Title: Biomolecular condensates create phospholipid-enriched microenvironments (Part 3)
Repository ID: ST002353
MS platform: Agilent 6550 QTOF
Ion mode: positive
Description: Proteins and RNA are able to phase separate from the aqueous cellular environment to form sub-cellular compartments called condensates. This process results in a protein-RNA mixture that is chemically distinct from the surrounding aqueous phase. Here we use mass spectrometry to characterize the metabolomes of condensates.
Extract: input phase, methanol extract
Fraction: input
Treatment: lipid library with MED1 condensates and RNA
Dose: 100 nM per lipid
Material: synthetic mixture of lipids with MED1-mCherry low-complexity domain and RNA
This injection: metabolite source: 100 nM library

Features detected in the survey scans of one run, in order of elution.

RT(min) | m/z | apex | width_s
25.66 | 398.288 | 1.5e4 | 4
25.66 | 661.101 | 1.1e4 | 8
25.66 | 60.078 | 8.6e3 | 6
25.66 | 411.285 | 8.2e3 | 36
25.66 | 148.111 | 8.0e3 | 4
25.66 | 378.262 | 7.9e3 | 3
25.66 | 395.254 | 4.7e3 | 29
25.66 | 147.113 | 4.4e3 | 21
25.68 | 324.217 | 2.6e4 | 6
25.68 | 271.206 | 2.5e4 | 6
25.68 | 298.234 | 1.5e4 | 5
25.68 | 354.228 | 1.4e4 | 16
25.68 | 386.251 | 1.2e4 | 18
25.68 | 171.182 | 1.1e4 | 5
25.68 | 659.141 | 9.5e3 | 17
25.68 | 301.213 | 4.4e3 | 30
25.70 | 331.124 | 3.0e4 | 17
25.70 | 645.125 | 1.4e4 | 13
25.70 | 123.115 | 7.1e3 | 7
25.70 | 229.148 | 7.1e3 | 6
25.70 | 355.223 | 6.7e3 | 36
25.70 | 252.160 | 5.5e3 | 7
25.71 | 141.086 | 3.7e4 | 17
25.71 | 155.065 | 3.3e4 | 17
25.71 | 241.140 | 1.1e4 | 17
25.71 | 253.241 | 1.0e4 | 18
25.71 | 274.199 | 7.6e3 | 23
25.71 | 292.274 | 7.6e3 | 6
25.73 | 303.267 | 8.0e3 | 8
25.75 | 287.230 | 1.9e4 | 18
25.75 | 314.091 | 1.7e4 | 17
25.75 | 239.193 | 1.4e4 | 17
25.75 | 227.123 | 1.4e4 | 13
25.75 | 229.082 | 1.3e4 | 18
25.75 | 282.239 | 1.3e4 | 19
25.75 | 281.244 | 1.1e4 | 17
25.75 | 193.153 | 8.0e3 | 16
25.75 | 97.060 | 7.8e3 | 7
25.75 | 349.016 | 6.7e3 | 25
25.75 | 187.129 | 6.7e3 | 10
